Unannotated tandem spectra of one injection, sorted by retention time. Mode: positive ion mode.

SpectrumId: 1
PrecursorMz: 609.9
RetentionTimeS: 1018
mz: [238.5, 268.9, 284.6, 298.5, 307.7, 321.4, 324.3, 325.2, 354.9, 371.6, 372.7, 395.0, 414.8]
i: [47, 43, 144, 55, 114, 56, 62, 67, 1000, 58, 36, 49, 42]

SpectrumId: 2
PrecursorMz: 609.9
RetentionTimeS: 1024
mz: [238.4, 260.8, 268.8, 284.6, 298.5, 307.5, 321.4, 325.4, 354.8, 371.8, 372.6, 414.5, 488.7]
i: [103, 31, 61, 219, 34, 215, 42, 34, 1000, 47, 44, 38, 60]

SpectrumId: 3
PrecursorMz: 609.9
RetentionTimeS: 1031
mz: [261.4, 284.7, 298.5, 307.6, 309.2, 321.4, 325.3, 354.7, 370.7, 372.1, 414.9, 493.5, 592.3]
i: [48, 140, 165, 205, 59, 38, 120, 1000, 98, 114, 106, 38, 40]

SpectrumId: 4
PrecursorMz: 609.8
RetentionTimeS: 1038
mz: [238.5, 284.6, 291.8, 298.6, 307.7, 321.6, 324.6, 325.6, 354.8, 370.7, 372.8, 394.9, 395.5, 577.0]
i: [55, 300, 102, 257, 191, 31, 47, 137, 1000, 92, 53, 36, 61, 33]

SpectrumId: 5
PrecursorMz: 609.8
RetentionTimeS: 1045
mz: [238.2, 261.4, 267.1, 271.0, 284.5, 291.9, 298.4, 306.9, 307.6, 320.5, 321.7, 325.2, 354.8, 370.5, 372.4, 401.1, 415.0]
i: [80, 48, 42, 33, 186, 85, 132, 47, 201, 51, 122, 57, 1000, 35, 98, 134, 84]

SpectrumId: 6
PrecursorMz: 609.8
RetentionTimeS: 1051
mz: [268.9, 284.6, 298.4, 307.5, 309.1, 325.2, 354.8, 414.7]
i: [43, 86, 106, 119, 52, 115, 1000, 66]

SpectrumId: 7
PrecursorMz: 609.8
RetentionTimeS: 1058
mz: [238.8, 262.2, 269.0, 284.4, 291.9, 298.7, 307.8, 308.7, 321.0, 324.7, 325.6, 354.8, 371.9, 414.6, 489.0, 513.2]
i: [37, 38, 44, 214, 69, 67, 93, 71, 106, 33, 42, 1000, 45, 58, 40, 37]

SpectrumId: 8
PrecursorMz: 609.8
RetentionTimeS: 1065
mz: [238.5, 269.0, 284.7, 289.7, 298.4, 307.8, 325.2, 354.8, 370.6, 372.4, 521.4, 576.7, 591.9]
i: [60, 123, 121, 55, 98, 141, 87, 1000, 78, 56, 54, 105, 60]

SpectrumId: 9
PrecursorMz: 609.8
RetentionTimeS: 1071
mz: [238.6, 268.9, 284.7, 292.1, 298.5, 305.6, 307.5, 321.5, 325.3, 334.8, 344.8, 354.8, 576.6]
i: [58, 89, 78, 86, 53, 47, 320, 59, 199, 67, 35, 1000, 44]

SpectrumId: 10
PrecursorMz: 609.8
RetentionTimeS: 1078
mz: [266.5, 284.7, 289.7, 297.9, 298.7, 307.7, 320.0, 321.4, 325.4, 354.8, 372.7, 395.8]
i: [37, 246, 50, 72, 68, 174, 89, 78, 73, 1000, 39, 56]

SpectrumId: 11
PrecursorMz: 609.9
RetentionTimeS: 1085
mz: [238.4, 261.3, 268.9, 282.7, 284.7, 298.0, 307.6, 309.2, 321.5, 324.6, 354.8, 414.9, 423.0, 441.6, 473.5, 576.8]
i: [61, 35, 39, 105, 124, 91, 145, 31, 84, 32, 1000, 65, 76, 75, 41, 36]

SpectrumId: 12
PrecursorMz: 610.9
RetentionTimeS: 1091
mz: [238.6, 268.9, 270.0, 284.6, 285.5, 291.3, 299.4, 307.5, 309.5, 322.5, 324.3, 338.8, 354.8, 355.8, 419.7, 488.9, 489.8, 576.7]
i: [71, 123, 89, 144, 142, 36, 41, 231, 39, 95, 101, 47, 515, 1000, 73, 51, 88, 66]

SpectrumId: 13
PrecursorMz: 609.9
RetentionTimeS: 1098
mz: [266.9, 268.9, 284.5, 298.5, 307.5, 321.7, 325.2, 354.8, 395.4, 418.5, 473.7]
i: [48, 53, 152, 56, 236, 40, 67, 1000, 76, 46, 39]

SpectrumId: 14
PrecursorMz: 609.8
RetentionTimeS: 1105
mz: [238.2, 261.7, 268.9, 284.6, 291.6, 298.5, 307.7, 309.1, 321.7, 324.1, 325.2, 354.8, 370.8, 473.8, 489.0, 576.8, 581.5, 592.8]
i: [62, 187, 73, 549, 99, 51, 243, 76, 87, 46, 64, 1000, 106, 42, 60, 82, 46, 85]

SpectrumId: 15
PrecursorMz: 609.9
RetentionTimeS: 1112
mz: [238.5, 284.8, 298.3, 307.7, 321.4, 325.1, 354.8, 488.6]
i: [66, 64, 84, 108, 137, 96, 1000, 41]

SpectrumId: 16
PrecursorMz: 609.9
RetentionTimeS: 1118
mz: [268.8, 284.4, 295.8, 298.7, 307.7, 312.5, 325.4, 354.9, 370.7, 372.3, 549.1]
i: [55, 105, 64, 58, 126, 40, 70, 1000, 128, 124, 30]

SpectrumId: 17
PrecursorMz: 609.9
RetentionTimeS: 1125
mz: [284.7, 293.1, 298.4, 307.7, 321.4, 325.2, 354.8, 370.4, 488.9]
i: [196, 32, 46, 99, 123, 99, 1000, 63, 31]

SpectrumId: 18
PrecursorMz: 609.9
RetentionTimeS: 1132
mz: [238.5, 284.7, 289.6, 298.2, 305.0, 305.9, 307.8, 308.9, 318.7, 321.4, 322.8, 324.5, 325.6, 354.9, 370.6, 372.5, 488.6, 591.3]
i: [152, 137, 41, 38, 45, 41, 128, 35, 47, 196, 42, 208, 37, 1000, 120, 52, 47, 85]

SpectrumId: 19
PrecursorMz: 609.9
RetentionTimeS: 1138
mz: [238.6, 263.9, 268.8, 284.4, 298.4, 307.6, 324.6, 354.8, 372.4, 395.2, 414.7, 488.8]
i: [37, 37, 109, 126, 44, 211, 93, 1000, 52, 104, 37, 68]

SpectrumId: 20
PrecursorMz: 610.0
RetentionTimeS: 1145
mz: [284.7, 307.6, 354.8, 356.5, 372.4, 576.6]
i: [119, 229, 1000, 42, 53, 34]

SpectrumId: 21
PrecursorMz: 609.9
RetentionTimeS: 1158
mz: [261.0, 268.8, 284.6, 291.7, 298.5, 307.6, 309.5, 321.4, 354.8, 370.7, 414.7, 488.8, 576.4]
i: [44, 38, 208, 50, 144, 187, 54, 40, 1000, 58, 36, 62, 40]

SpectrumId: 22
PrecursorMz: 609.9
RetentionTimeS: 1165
mz: [238.6, 284.6, 305.5, 307.9, 309.5, 320.5, 321.7, 325.3, 354.8, 372.0, 441.3, 489.0, 549.5]
i: [120, 178, 39, 137, 45, 41, 36, 147, 1000, 48, 59, 33, 52]

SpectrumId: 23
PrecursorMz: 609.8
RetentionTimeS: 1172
mz: [266.9, 268.7, 282.6, 284.6, 298.4, 305.8, 307.7, 321.5, 354.8, 367.4, 395.5, 573.0]
i: [52, 41, 121, 191, 262, 44, 276, 49, 1000, 99, 82, 81]

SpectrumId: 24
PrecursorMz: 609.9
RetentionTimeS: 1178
mz: [238.3, 266.8, 298.8, 307.7, 309.2, 325.3, 349.4, 354.8, 370.7, 372.4, 488.8]
i: [37, 37, 63, 153, 71, 108, 31, 1000, 93, 109, 108]

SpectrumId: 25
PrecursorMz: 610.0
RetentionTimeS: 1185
mz: [238.3, 266.8, 268.9, 282.4, 284.6, 291.8, 297.9, 298.6, 307.6, 321.4, 354.8, 381.7, 415.0]
i: [51, 42, 37, 30, 143, 46, 36, 52, 185, 71, 1000, 40, 62]

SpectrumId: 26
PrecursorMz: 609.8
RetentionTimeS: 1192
mz: [238.7, 261.6, 284.5, 298.5, 307.7, 309.6, 354.9, 528.8, 609.5]
i: [67, 52, 143, 146, 201, 39, 1000, 84, 51]

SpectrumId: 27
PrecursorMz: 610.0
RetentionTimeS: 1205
mz: [238.4, 266.6, 268.7, 284.6, 291.8, 298.4, 307.7, 321.3, 325.2, 354.7, 370.6, 414.8, 541.4, 576.9, 592.4]
i: [127, 64, 70, 222, 31, 109, 213, 132, 96, 1000, 30, 91, 63, 67, 54]

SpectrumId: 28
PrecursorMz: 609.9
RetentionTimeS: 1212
mz: [238.6, 298.5, 307.6, 321.0, 321.8, 325.2, 354.8, 372.4, 414.7, 549.1, 565.6]
i: [71, 41, 189, 36, 74, 52, 1000, 172, 76, 42, 45]

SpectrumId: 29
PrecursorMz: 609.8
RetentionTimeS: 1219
mz: [236.7, 238.4, 284.7, 298.3, 306.8, 307.7, 309.4, 354.8, 370.8, 372.3, 394.4, 414.8, 507.1, 591.8]
i: [39, 56, 178, 240, 58, 222, 33, 1000, 61, 84, 35, 47, 71, 60]

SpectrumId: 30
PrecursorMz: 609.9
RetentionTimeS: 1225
mz: [284.7, 291.9, 298.4, 307.6, 321.6, 325.4, 354.9, 372.4, 541.5, 549.1, 553.0, 576.3]
i: [272, 49, 58, 158, 40, 100, 1000, 66, 49, 54, 39, 61]

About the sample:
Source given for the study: six distinct collections of cyanobacteria
Mass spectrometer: LCQ Classic
Preparation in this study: Cyanobacterial extracts fractionated into nine fractions by polarity; LC-MS/MS on an LCQ Classic.
Fraction: C
Title: Molecular networking as a dereplication strategy-Figure 3
